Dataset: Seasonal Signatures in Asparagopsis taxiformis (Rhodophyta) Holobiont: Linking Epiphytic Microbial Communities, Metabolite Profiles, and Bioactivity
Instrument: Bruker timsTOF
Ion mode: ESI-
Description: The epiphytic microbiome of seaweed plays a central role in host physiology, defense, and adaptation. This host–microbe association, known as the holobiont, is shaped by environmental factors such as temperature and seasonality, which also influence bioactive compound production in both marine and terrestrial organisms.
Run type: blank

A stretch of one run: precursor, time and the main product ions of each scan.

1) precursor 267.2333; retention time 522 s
<pre>
267.233:100%
</pre>

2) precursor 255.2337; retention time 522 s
<pre>
255.232:100%
</pre>

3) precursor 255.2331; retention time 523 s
<pre>
201.313:4%
255.234:100%
</pre>

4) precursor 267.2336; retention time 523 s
<pre>
267.233:100%
</pre>

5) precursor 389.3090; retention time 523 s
<pre>
329.290:100%
</pre>

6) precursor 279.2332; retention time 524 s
<pre>
112.986:14%
116.962:11%
279.236:100%
</pre>

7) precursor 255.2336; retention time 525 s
<pre>
131.462:2%
255.233:100%
</pre>

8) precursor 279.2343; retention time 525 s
<pre>
279.233:100%
</pre>

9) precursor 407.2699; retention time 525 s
<pre>
389.255:100%
390.259:31%
391.251:9%
407.266:55%
</pre>

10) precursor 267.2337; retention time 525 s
<pre>
204.917:16%
267.235:100%
</pre>

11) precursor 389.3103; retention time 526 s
<pre>
329.287:100%
</pre>

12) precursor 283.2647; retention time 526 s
<pre>
283.264:100%
</pre>

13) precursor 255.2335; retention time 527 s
<pre>
154.948:4%
255.234:100%
</pre>

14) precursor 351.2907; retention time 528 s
<pre>
305.196:10%
351.291:100%
</pre>

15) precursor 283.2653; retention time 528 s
<pre>
283.264:100%
</pre>

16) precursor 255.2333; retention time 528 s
<pre>
255.234:100%
</pre>

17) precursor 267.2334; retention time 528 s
<pre>
267.234:100%
</pre>

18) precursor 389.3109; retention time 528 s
<pre>
330.293:100%
</pre>

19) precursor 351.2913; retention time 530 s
<pre>
150.522:10%
351.291:100%
</pre>

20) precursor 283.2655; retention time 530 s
<pre>
283.265:100%
</pre>

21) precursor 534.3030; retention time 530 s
<pre>
125.001:13%
126.906:53%
135.007:15%
312.293:70%
313.296:25%
473.383:100%
474.386:36%
475.381:20%
</pre>

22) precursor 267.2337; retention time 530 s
<pre>
267.234:100%
</pre>

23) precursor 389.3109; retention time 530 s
<pre>
329.292:100%
330.293:67%
</pre>

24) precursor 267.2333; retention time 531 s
<pre>
267.232:100%
</pre>

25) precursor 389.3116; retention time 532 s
<pre>
329.288:100%
</pre>

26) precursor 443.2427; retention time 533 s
<pre>
112.986:100%
</pre>

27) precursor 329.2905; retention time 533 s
<pre>
221.157:1%
237.106:1%
283.266:2%
295.250:3%
311.279:7%
312.284:2%
313.257:8%
314.261:2%
329.289:100%
</pre>

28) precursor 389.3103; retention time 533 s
<pre>
329.285:100%
</pre>

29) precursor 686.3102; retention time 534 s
<pre>
476.274:98%
683.629:100%
</pre>

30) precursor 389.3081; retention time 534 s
<pre>
329.284:100%
</pre>

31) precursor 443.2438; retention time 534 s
<pre>
112.987:100%
</pre>

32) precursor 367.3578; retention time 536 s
<pre>
306.201:11%
324.301:11%
367.359:100%
</pre>

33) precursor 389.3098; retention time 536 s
<pre>
329.289:100%
</pre>

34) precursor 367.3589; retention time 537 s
<pre>
367.165:20%
367.328:22%
367.360:100%
</pre>

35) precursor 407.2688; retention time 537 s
<pre>
389.254:100%
390.257:50%
391.236:7%
391.251:6%
407.266:57%
</pre>

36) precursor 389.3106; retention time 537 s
<pre>
329.285:100%
</pre>

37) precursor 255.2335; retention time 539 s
<pre>
254.223:1%
255.186:1%
255.233:100%
</pre>

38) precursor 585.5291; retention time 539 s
<pre>
255.233:100%
256.236:16%
</pre>

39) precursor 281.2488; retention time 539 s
<pre>
281.251:100%
</pre>

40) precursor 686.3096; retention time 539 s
<pre>
312.287:85%
339.322:100%
</pre>

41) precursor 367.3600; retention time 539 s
<pre>
306.200:10%
367.358:100%
</pre>

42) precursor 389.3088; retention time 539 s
<pre>
329.288:100%
</pre>

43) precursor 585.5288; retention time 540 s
<pre>
255.233:100%
256.237:15%
</pre>

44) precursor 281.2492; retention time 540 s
<pre>
217.478:13%
281.249:100%
</pre>

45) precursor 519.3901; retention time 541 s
<pre>
473.379:100%
</pre>

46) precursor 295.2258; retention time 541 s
<pre>
255.233:100%
</pre>

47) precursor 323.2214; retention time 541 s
<pre>
255.235:100%
</pre>

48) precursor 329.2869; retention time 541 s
<pre>
311.278:6%
312.284:2%
313.258:5%
314.257:1%
329.289:100%
</pre>

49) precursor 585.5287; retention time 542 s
<pre>
255.233:100%
256.237:17%
</pre>

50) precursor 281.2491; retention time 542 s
<pre>
281.216:14%
281.234:20%
281.250:100%
</pre>

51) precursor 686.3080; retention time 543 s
<pre>
312.291:100%
313.306:77%
</pre>

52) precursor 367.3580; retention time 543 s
<pre>
367.358:100%
</pre>

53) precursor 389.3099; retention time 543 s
<pre>
329.283:100%
</pre>

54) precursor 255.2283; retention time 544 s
<pre>
159.104:45%
220.884:48%
237.225:100%
</pre>

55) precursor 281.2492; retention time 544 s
<pre>
281.250:100%
</pre>

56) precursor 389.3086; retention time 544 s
<pre>
329.290:75%
330.288:100%
</pre>

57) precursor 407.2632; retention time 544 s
<pre>
152.968:7%
387.276:4%
389.255:100%
390.257:36%
391.257:10%
407.266:57%
</pre>

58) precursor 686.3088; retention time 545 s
<pre>
312.293:100%
641.573:78%
</pre>

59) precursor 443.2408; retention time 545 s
<pre>
112.986:100%
</pre>

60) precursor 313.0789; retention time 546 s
<pre>
254.223:26%
255.233:100%
</pre>

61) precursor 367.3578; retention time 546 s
<pre>
367.357:100%
367.518:5%
</pre>

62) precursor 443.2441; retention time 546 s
<pre>
112.986:100%
</pre>

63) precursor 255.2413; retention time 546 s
<pre>
255.234:100%
</pre>
